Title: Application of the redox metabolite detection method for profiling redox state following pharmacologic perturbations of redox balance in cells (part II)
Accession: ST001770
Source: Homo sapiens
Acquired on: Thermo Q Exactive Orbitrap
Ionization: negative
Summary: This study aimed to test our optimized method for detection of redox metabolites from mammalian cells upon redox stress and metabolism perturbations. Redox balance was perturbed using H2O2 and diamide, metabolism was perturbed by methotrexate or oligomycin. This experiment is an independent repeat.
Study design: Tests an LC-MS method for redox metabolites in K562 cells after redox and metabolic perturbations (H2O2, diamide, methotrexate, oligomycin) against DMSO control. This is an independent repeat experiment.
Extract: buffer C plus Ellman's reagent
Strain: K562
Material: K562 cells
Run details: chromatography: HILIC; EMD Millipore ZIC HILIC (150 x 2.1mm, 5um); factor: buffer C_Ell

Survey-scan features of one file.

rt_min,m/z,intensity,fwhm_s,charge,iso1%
1.80,379.007,1.4e8,8,1,17
1.80,333.014,2.6e7,8,1,16
1.80,153.997,2.5e7,11,1,6
1.80,226.018,2.3e7,11,1,12
1.80,350.976,2.2e7,10,1,13
1.80,306.986,1.2e7,10,1,12
1.80,242.013,1.0e7,11,1,13
1.80,227.202,8.0e6,8,1,10
1.80,847.006,3.2e6,8,1,46
1.80,832.989,2.8e6,11,1,46
1.80,205.160,2.5e6,15,-,-
1.80,152.989,2.4e6,13,-,-
1.80,454.969,2.0e6,11,1,22
1.80,260.992,1.2e6,9,-,-
1.80,391.025,1.2e6,8,1,24
1.80,440.953,1.1e6,8,1,18
1.82,318.998,1.9e7,8,1,16
1.82,227.997,4.3e6,9,1,9
1.82,291.003,3.2e6,9,-,-
1.82,347.035,3.0e6,8,1,23
1.83,408.981,8.3e7,9,1,17
1.83,364.991,6.8e7,9,1,15
1.83,212.002,1.1e7,11,1,9
1.83,199.170,3.7e6,11,1,14
1.83,275.008,2.6e6,9,1,11
1.83,763.566,2.1e6,32,1,44
1.83,169.992,1.8e6,13,-,-
1.83,274.000,1.2e6,8,-,-
1.83,334.994,1.1e6,7,-,-
1.83,317.990,1.1e6,8,-,-
1.87,456.973,1.1e6,11,-,-
1.90,547.963,1.0e7,9,1,21
1.90,582.343,1.1e6,16,-,-
1.90,584.359,1.1e6,15,-,-
1.92,556.327,2.7e6,16,1,32
1.94,157.124,4.1e6,11,-,-
1.94,498.290,1.4e6,12,1,30
1.97,171.139,6.4e6,13,1,10
1.99,289.102,7.9e7,8,1,17
2.01,192.049,3.3e8,8,1,11
2.01,333.092,3.1e8,8,1,18
2.01,667.193,1.8e7,6,1,37
2.01,74.007,3.6e6,8,-,-
2.01,117.035,2.2e6,8,-,-
2.01,433.017,1.9e6,7,1,22
2.01,193.049,1.9e6,8,-,-
2.01,171.060,1.6e6,11,-,-
2.01,255.114,1.2e6,9,1,14
2.01,158.061,1.1e6,8,-,-
2.04,143.108,3.4e6,13,1,7
2.08,307.113,6.0e6,7,1,15
2.08,448.308,1.5e6,12,1,34
2.12,135.945,1.4e6,131,-,-
2.15,129.092,1.8e6,9,-,-
2.19,187.007,3.8e6,9,-,-
2.19,312.055,1.5e6,8,1,13
2.19,94.981,1.4e6,54,-,-
2.22,231.975,4.3e6,10,1,8
2.22,255.114,1.8e6,6,1,16
2.26,526.166,8.1e6,5,1,28
2.26,262.579,4.0e6,5,2,27
2.26,115.077,2.8e6,13,1,8
2.26,120.999,2.3e6,9,-,-
2.26,289.120,1.9e6,5,1,15
2.29,129.056,7.2e7,17,1,7
2.29,182.046,1.3e6,11,-,-
2.33,125.988,4.5e6,6,1,6
2.37,155.986,3.0e7,13,1,6
2.37,199.976,6.4e6,13,1,9
2.37,161.036,1.8e6,13,1,8
2.40,168.013,3.8e6,15,1,9
2.40,152.989,2.2e6,15,1,7
2.40,212.003,1.4e6,13,1,9
2.40,94.981,1.2e6,9,-,-
2.55,94.981,1.4e6,17,-,-
2.58,91.022,1.2e6,84,-,-
2.69,192.067,7.2e6,17,1,12
2.69,371.060,2.2e6,16,1,20
2.73,261.937,2.2e6,11,1,8
2.73,149.998,1.6e6,73,-,-
2.73,147.020,1.4e6,28,-,-
2.73,447.975,1.2e6,61,-,-
2.76,170.002,1.1e7,13,1,8
2.76,134.047,5.4e6,17,1,6
2.87,120.999,7.6e6,73,1,7
2.87,115.040,4.5e6,11,1,5
2.87,101.061,1.4e6,11,-,-
2.91,178.992,4.3e7,86,1,8
2.91,148.994,2.3e7,90,-,-
2.91,222.982,9.1e6,63,-,-
2.91,193.008,6.5e6,103,-,-
2.91,147.020,1.4e6,22,1,9
2.94,94.981,1.6e6,15,-,-
2.98,178.051,8.8e6,15,1,9
2.98,121.029,2.2e6,9,-,-
2.98,190.055,1.9e6,15,1,8
3.01,121.041,1.1e6,11,-,-
3.08,130.931,1.1e6,9,-,-
3.12,154.963,1.0e6,9,-,-
3.19,353.050,3.6e7,14,1,21
